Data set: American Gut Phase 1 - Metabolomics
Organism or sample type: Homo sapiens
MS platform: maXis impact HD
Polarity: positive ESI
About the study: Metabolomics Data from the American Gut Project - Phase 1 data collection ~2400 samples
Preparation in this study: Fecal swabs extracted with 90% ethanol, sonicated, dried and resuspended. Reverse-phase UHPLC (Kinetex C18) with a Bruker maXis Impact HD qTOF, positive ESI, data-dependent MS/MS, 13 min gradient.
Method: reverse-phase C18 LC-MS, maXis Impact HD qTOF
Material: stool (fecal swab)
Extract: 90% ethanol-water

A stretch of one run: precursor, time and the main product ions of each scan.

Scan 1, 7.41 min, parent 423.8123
283.2641:100 89.0606:32 284.2741:12 221.1402:9 133.0861:7 95.0895:5 422.2455:5 213.1692:5 421.2514:5 111.1181:5 239.2383:5 115.0750:5 144.0772:5 265.1709:5 123.1157:4 162.1068:4 253.9482:4 271.0429:4 293.0548:4 224.1254:4

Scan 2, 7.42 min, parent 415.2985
283.2634:100 89.0601:32 133.0857:31 284.2664:16 177.1148:15 239.2384:8 221.1439:6 85.1022:5 81.0711:4 83.0863:4 123.1190:4

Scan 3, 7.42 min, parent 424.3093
283.2650:100 284.2745:20 239.2330:15 264.2347:15 133.0864:12 379.8679:12 285.2792:11 89.0635:10 137.1303:10 371.2307:10 391.8742:10 103.0449:9 95.0869:9 99.1103:9 251.1783:8 85.1025:8 381.0976:8 295.0538:7 339.2586:7 221.1307:6 177.1113:6 310.1939:6 109.0991:5

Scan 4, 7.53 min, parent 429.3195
429.3246:100 283.2626:92 284.2632:26 177.1171:11 83.0872:10 395.8228:9 131.0766:9 427.3002:9 165.0895:7 309.2764:7 132.0833:7 427.2670:7 133.0867:6 310.2948:6 203.1559:6 265.2574:5 87.0449:5 112.0892:5 395.2692:5 89.0627:5 221.1391:5 357.2392:5 95.0860:4 367.2551:4 426.2882:4 281.2503:4 427.2325:4 81.0694:4 283.2113:4 285.2596:4

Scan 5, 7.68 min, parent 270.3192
270.3163:100 95.0842:5 185.0589:4 110.1040:4

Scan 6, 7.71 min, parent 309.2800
309.2843:100 83.0861:12 98.9860:9 191.1857:9 177.8635:9 210.8633:8 99.0465:8 121.0992:8 285.0829:7 109.0628:6 121.0870:6 107.0868:6 190.1688:6 139.1113:5 93.0768:5 151.0961:5 167.1417:4

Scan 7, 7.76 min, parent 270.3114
85.0998:100 83.0893:49 149.0884:45 95.0843:36 151.1540:34 226.2476:30

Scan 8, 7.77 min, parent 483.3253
481.3466:100 483.3304:56 239.1460:4

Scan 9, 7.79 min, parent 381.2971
381.3000:100 109.0990:10 172.1253:8 333.3004:8 95.0862:8 89.0591:7 321.2197:7 131.0691:6 87.0462:5 321.1539:5 319.2038:5 378.1475:4

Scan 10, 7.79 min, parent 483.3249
481.3494:100 483.3316:35 452.7139:6 361.3170:6 199.0957:6 219.9729:5 79.0541:5 149.1341:5 204.1354:5 391.7232:5 139.0336:4 285.1945:4 111.0776:4 199.1671:4 311.2917:4

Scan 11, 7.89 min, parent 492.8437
311.2944:100 89.0606:19 312.2980:19 297.2768:16 171.1380:16 199.1700:11 227.2004:9 177.1119:9 133.0852:9 283.2650:6 172.1412:6 311.2340:5 87.0449:5 221.1384:5 90.0653:4 143.1076:4 155.0106:4

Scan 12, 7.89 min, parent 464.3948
297.2795:100 79.0576:12 171.1370:9 311.2685:9 447.3609:9 111.1070:8 346.8236:7 448.3817:7 184.2135:7 227.2044:7 345.2884:7 82.0744:6 89.0589:6 445.3792:6 124.0781:6 298.2964:5 265.2512:5 299.0582:5 297.2307:5 438.2888:5

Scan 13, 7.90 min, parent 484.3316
311.2947:100 312.3000:28 227.2035:11 89.0624:8 95.0875:8 481.5502:7 267.2621:7 221.1387:7 133.0860:6 123.1185:6 311.2104:5 232.1338:5 177.1207:5 169.2009:5 333.1834:5 340.2088:5 102.0679:5 276.3464:5 109.1047:4 206.0860:4

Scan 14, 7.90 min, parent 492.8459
311.2955:100 133.0870:20 312.2989:19 177.1144:10 89.0591:10

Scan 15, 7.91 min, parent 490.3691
311.2952:100 312.2956:20 351.1992:10 143.1032:10 109.1044:8 484.3306:8 481.8694:8 320.1907:8 227.2024:7 488.3971:7 267.2719:6 121.1022:6 144.0774:6 171.1434:6 487.7945:5 176.0980:5 188.1124:5 473.8363:5 133.0819:5 325.9700:5 95.0844:5 89.0639:4 107.0845:4 199.1697:4

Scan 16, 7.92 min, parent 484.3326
311.2943:100 312.2967:26 133.0870:20 89.0618:14 267.2656:12 177.1095:7 144.0773:6 81.0729:6 166.0941:5 131.0715:5 137.1316:5 283.1692:5 95.0856:5 219.1216:4 97.1006:4

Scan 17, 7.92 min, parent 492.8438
311.2953:100 133.0855:14 312.2990:14 89.0594:8 267.2627:7 177.1078:7 155.0982:7 87.0454:5 143.1090:5 484.3293:5 227.1966:4 283.2668:4 267.1697:4

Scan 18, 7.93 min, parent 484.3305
311.2940:100 312.3008:29 95.0876:17 133.0876:11 89.0630:8 199.1183:7 109.1018:7 81.0725:6 96.0933:5 311.0257:5 283.2632:5 210.1227:5 169.1965:4 166.0921:4 122.1031:4

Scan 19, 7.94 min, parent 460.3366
311.2930:100 89.0587:23 95.0884:22 133.0912:16 312.2933:13 87.0456:12 83.0875:12 289.0985:10 113.1443:8 82.0753:8 291.1054:7 80.0545:7 318.7067:6 131.0732:6 283.2617:5 85.0974:5 125.1303:5 99.1156:5 151.0952:5 169.1806:5 249.2527:4 277.2483:4 398.2028:4 205.1711:4 222.1350:4 291.0530:4

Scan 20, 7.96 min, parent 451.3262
311.2943:100 89.0593:38 312.2977:24 177.1131:20 133.0843:19 267.2702:13 102.0673:8 155.1026:8 97.0995:7 81.0685:6 134.0915:6 313.2983:5 117.0930:4 239.1459:4

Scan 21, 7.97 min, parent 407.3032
311.2957:100 89.0611:62 133.0871:59 267.2661:28 312.2895:24 177.1126:17 137.1340:14 171.1432:11 294.8619:10 221.1514:9 119.0919:9 81.0708:9 164.1080:8 227.1926:8 83.0902:7 268.2710:7 91.0741:6 354.3241:6 178.1149:6 86.1073:6 311.9604:6 313.2883:6 221.1358:5 97.1021:5 172.1440:5 327.1834:5 117.0900:5 134.0898:4 385.3275:4

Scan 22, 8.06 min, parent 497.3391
497.3457:100 311.2923:25 494.5642:20 495.5656:9 313.3055:5 97.1036:4 214.9549:4 261.1684:4 495.2913:4 98.9758:3 175.1430:3 256.2627:3 217.1948:3 172.1414:3 494.7228:3 284.2581:2

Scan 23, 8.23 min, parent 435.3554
98.9854:100 311.2967:12 116.9933:11 433.2903:10 228.9983:9 80.9734:6 100.9859:6 161.0734:6 199.1679:6 83.0838:5

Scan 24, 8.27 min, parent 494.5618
317.3220:100 436.2137:97 174.1060:88 83.0913:85 143.0787:82 311.2944:76 475.2611:76 492.4033:73 227.2051:67 357.1535:67 376.3730:67 478.3688:67 459.2767:64 492.5524:58 106.0729:55 247.2448:55 309.2723:55 435.3533:48

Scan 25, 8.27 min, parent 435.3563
98.9846:100 116.9929:16 169.1985:6 227.2010:6 199.9917:5 216.9848:5 159.1122:5 97.0989:5 179.0025:5

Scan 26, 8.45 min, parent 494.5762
98.9844:100 401.0378:82 151.1518:67 221.1635:56 270.3166:51 298.8692:49 329.2609:49 421.2096:49 327.0892:47 136.1224:44 435.3513:36 311.3007:33 384.1326:33 492.5570:33

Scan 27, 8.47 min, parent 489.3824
311.2928:100 312.2991:28 119.0855:12 97.0627:10 206.0746:9 489.3889:8 264.1191:8 153.1597:7 293.2809:6

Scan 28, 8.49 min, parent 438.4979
438.4998:100 98.9859:16 116.9954:15 98.9634:12 421.3590:9 398.3629:9 87.0831:8 86.0618:6 203.1285:6 373.1471:5

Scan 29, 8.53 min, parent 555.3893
555.3857:100 87.0446:11 553.3992:9 228.2103:8 357.0684:5 204.1268:5 535.4600:5 552.4054:4 391.1545:4 534.5129:4 177.1577:4 235.1539:4 139.1525:4 203.1302:4 465.3553:3 214.0088:3 275.1118:3 255.2335:3 312.3073:3 386.7481:3 375.2751:3 386.8468:3 117.0874:3 284.2879:3 313.3041:3 535.5573:3 269.1335:2 281.2720:2 518.2728:2

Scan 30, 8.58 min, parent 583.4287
227.2018:100 183.1732:25 228.2088:22 255.2374:17 583.4338:14 85.1024:11 283.2635:10 371.3757:10 309.2775:10 421.9689:9 580.4356:9 174.1522:8 333.1872:8 487.3293:8 580.3958:8 581.3998:7 581.4701:7 275.7032:6 255.2122:6 565.5583:6 145.0783:6 149.1338:5 260.1685:5 566.3812:5 103.0339:5 312.3014:5 356.2305:5 219.1758:5 284.2567:5 406.3703:4 444.2767:4 517.3977:4

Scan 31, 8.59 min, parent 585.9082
227.2021:100 228.2043:16 309.2781:7 283.2621:7 109.0994:6 583.9433:6 85.1005:4 168.1129:4

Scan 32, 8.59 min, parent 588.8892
227.2021:100 588.8870:62 586.4105:42 585.9145:36 199.1341:19 228.2052:15 586.9205:13 115.0780:13 133.0857:10 310.2867:9 309.2836:9 279.1930:8 581.4086:8 97.0989:8 311.2943:8 233.1748:7 256.2272:7 587.1066:7 115.8707:7 177.1030:7 98.9009:7 221.1371:7 227.1759:7 327.3409:7 571.2703:6 90.0703:6 144.0914:6 197.1181:6 163.1114:6 171.1396:6 81.0699:5 118.0873:5 245.1192:5

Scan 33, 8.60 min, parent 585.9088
227.2024:100 585.9125:25 228.2047:22 583.4131:6 109.1019:6 309.2766:5 271.2277:5 255.2303:4

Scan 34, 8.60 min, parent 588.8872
227.2039:100 588.8881:75 585.9095:39 586.9138:28 309.2780:18 586.4145:15 228.2089:13 199.1313:11 199.1722:10 255.2317:9 95.0848:9 229.2104:8 115.1106:8 463.0197:6 131.0973:6 471.2416:6 585.4066:6 99.1221:5 345.2261:5 251.1545:5 580.4940:5 267.1642:5 142.0578:5 171.1213:5 117.0416:4 258.2794:4 236.1781:4 352.9485:4 85.1009:4 89.0575:4 551.4388:4

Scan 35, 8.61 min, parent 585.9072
227.2014:100 585.9156:14 583.9337:12 228.2077:11 255.2275:10 199.1674:8 200.1705:6 117.0912:6

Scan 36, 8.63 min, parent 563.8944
227.2026:100 228.2034:19 255.2336:13 311.2994:12 200.1808:11 95.0898:11 183.1789:10 199.1728:9 282.2769:6 283.2746:6 560.3912:6 301.7027:5 308.3000:5 382.3321:5 221.1434:5 281.2974:4 515.3257:4 301.1972:4 256.2376:4

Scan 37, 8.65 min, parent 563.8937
227.1993:100 563.8961:26 310.3102:16 228.2062:16 282.2799:12 133.0876:10 562.3267:10 283.2751:9 561.3251:8 127.1600:7 309.3208:6 137.0920:6 284.2862:5 561.4175:5 95.0890:5 141.1677:5 561.5180:5 89.0646:5 419.2159:5 562.3923:5 129.0533:5 199.1772:5 311.3141:4 443.2564:4 91.9279:4

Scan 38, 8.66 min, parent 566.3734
566.3725:100 227.2043:47 282.2796:36 299.3222:12 563.3712:12 117.0556:11 564.4104:11 507.5668:11 300.2921:10 453.2034:10 323.1809:10 563.8952:10 255.2270:9 118.0939:9 311.3181:9 135.1191:9 235.1653:8 283.2816:8 301.2018:8 337.9134:8 564.3581:8 157.1232:8 268.2977:8 421.2213:8 188.9045:7 309.2761:7 171.0582:7 184.1793:7 199.1690:7 559.7495:7

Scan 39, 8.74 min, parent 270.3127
270.3164:100 109.1027:5 97.0616:3 127.1488:3

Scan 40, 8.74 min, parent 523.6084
190.9050:100 478.8692:92 115.0754:76 227.2002:71 160.9927:68 467.2614:68 198.9091:63 521.2805:63 521.3087:61 96.0414:55 270.3109:53 296.3425:53 520.5511:47 521.5723:45
